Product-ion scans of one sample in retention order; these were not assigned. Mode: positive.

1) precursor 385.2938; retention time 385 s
109.105: 761, 132.926: 619, 137.128: 524, 149.096: 809, 193.022: 714, 201.005: 690, 230.006: 619, 319.191: 880, 324.322: 714, 339.944: 999

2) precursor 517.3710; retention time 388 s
133.076: 100, 150.062: 124, 162.051: 90, 184.076: 478, 213.058: 117, 411.456: 90, 427.754: 94, 433.250: 97, 473.308: 107, 517.370: 999

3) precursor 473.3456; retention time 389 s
123.075: 72, 155.013: 72, 217.116: 116, 230.045: 72, 275.051: 72, 327.381: 74, 362.025: 70, 388.125: 81, 411.174: 67, 473.347: 999

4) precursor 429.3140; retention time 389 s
157.000: 490, 229.010: 528, 285.037: 585, 336.007: 528, 367.246: 509, 376.251: 679, 400.068: 528, 420.989: 585, 426.356: 999, 427.357: 848

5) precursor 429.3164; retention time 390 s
85.027: 272, 90.964: 96, 196.812: 86, 197.169: 90, 223.242: 90, 251.041: 117, 365.109: 86, 365.830: 110, 427.352: 193, 429.314: 999

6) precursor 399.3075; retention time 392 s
85.027: 298, 125.020: 85, 126.053: 88, 153.069: 95, 219.047: 108, 301.107: 98, 355.335: 119, 378.260: 88, 388.004: 88, 399.312: 999

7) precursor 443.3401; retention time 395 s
121.067: 132, 302.670: 99, 334.360: 89, 345.203: 72, 361.104: 72, 372.256: 75, 398.753: 80, 425.314: 82, 441.344: 77, 443.337: 999

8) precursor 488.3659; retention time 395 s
162.111: 361, 221.971: 164, 309.139: 177, 367.095: 223, 375.243: 204, 413.359: 223, 421.789: 190, 430.203: 197, 463.329: 204, 488.360: 999

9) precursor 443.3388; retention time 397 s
155.011: 43, 179.104: 43, 228.053: 45, 282.287: 43, 338.850: 48, 385.002: 45, 405.085: 68, 426.270: 48, 441.347: 52, 443.334: 999

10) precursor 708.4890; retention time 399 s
184.073: 808, 185.081: 270, 186.076: 133, 265.289: 126, 467.153: 148, 564.517: 123, 566.551: 458, 705.601: 162, 706.549: 144, 708.493: 999

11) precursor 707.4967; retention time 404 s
125.000: 110, 184.073: 999, 185.081: 110, 186.079: 124, 320.304: 84, 341.222: 97, 563.513: 97, 566.548: 195, 705.598: 305, 707.491: 844

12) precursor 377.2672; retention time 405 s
89.058: 152, 154.942: 51, 177.114: 157, 195.122: 223, 211.126: 47, 217.077: 49, 221.058: 65, 359.188: 58, 366.283: 51, 377.264: 999

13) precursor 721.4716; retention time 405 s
107.986: 88, 269.301: 77, 314.272: 77, 379.340: 88, 420.169: 71, 532.329: 71, 577.306: 71, 664.484: 121, 717.589: 74, 721.473: 999

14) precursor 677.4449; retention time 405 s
177.173: 63, 184.073: 430, 185.077: 66, 417.056: 59, 536.546: 184, 537.542: 73, 619.445: 88, 669.527: 59, 675.552: 197, 677.445: 999

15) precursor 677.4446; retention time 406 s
80.950: 53, 184.075: 388, 185.077: 59, 337.106: 53, 341.148: 55, 536.527: 63, 538.511: 93, 620.427: 59, 675.552: 233, 677.443: 999

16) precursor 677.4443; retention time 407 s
184.075: 682, 395.241: 93, 493.576: 88, 512.872: 79, 536.544: 124, 538.521: 124, 572.818: 76, 665.275: 95, 675.541: 260, 677.445: 999

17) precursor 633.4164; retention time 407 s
117.070: 102, 130.083: 96, 154.938: 99, 254.006: 90, 321.003: 84, 343.228: 84, 457.337: 102, 527.175: 81, 575.410: 111, 633.421: 999

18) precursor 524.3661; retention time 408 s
88.041: 182, 124.999: 174, 184.076: 999, 259.098: 122, 341.304: 732, 342.306: 145, 421.263: 209, 508.314: 169, 522.358: 130, 524.373: 970

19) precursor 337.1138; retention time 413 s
83.082: 764, 103.037: 970, 107.053: 940, 163.011: 822, 205.074: 617, 303.689: 646, 335.226: 470, 335.254: 999

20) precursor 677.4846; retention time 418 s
184.075: 710, 413.240: 92, 461.716: 105, 504.873: 92, 536.546: 273, 538.527: 105, 562.307: 105, 581.294: 82, 675.549: 207, 677.480: 999

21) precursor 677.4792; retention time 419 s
125.009: 95, 184.075: 686, 281.050: 90, 520.499: 98, 536.543: 216, 538.489: 82, 538.524: 87, 583.357: 82, 675.536: 146, 677.478: 999

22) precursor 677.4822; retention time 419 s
184.074: 849, 185.077: 132, 238.148: 89, 536.525: 82, 538.533: 95, 541.024: 107, 630.302: 111, 675.468: 86, 675.537: 279, 677.488: 999

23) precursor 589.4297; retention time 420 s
106.940: 48, 125.000: 38, 133.964: 40, 186.073: 34, 225.059: 35, 249.186: 35, 400.313: 42, 563.788: 41, 586.060: 40, 589.427: 999

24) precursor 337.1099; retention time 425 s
139.109: 842, 149.128: 780, 169.007: 655, 184.074: 967, 204.891: 593, 265.182: 624, 277.133: 687, 279.244: 999, 291.889: 624, 308.876: 624

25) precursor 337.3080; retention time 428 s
125.141: 942, 169.986: 885, 216.991: 771, 225.013: 571, 227.111: 599, 259.013: 542, 268.863: 799, 308.901: 742, 311.125: 999, 337.306: 685

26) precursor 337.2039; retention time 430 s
151.065: 932, 169.012: 999, 184.074: 899, 212.022: 866, 223.101: 932, 223.224: 899, 225.035: 832, 243.037: 766, 309.160: 899, 335.160: 832

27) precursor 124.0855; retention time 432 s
123.048: 52, 123.093: 72, 124.041: 101, 124.087: 999

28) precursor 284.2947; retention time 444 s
82.945: 54, 113.060: 63, 137.135: 77, 144.064: 87, 148.088: 72, 224.235: 63, 227.193: 47, 259.738: 87, 263.735: 61, 284.298: 999

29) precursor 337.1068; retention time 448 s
100.108: 38, 115.074: 44, 184.070: 80, 185.155: 59, 233.079: 41, 300.216: 56, 327.694: 56, 331.217: 129, 335.225: 126, 337.103: 999

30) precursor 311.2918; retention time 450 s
77.011: 106, 97.063: 81, 139.117: 78, 149.131: 58, 184.887: 55, 189.105: 55, 208.898: 91, 260.864: 63, 270.279: 999, 271.282: 81

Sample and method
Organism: Homo sapiens
Acquired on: impact
Sample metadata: material: feces; time: day 6; extract: ethanol-water (9:1); clinical group: healthy; method: C18 reverse phase, ESI positive, Maxis Impact HD
Project: Malawi Legume Study
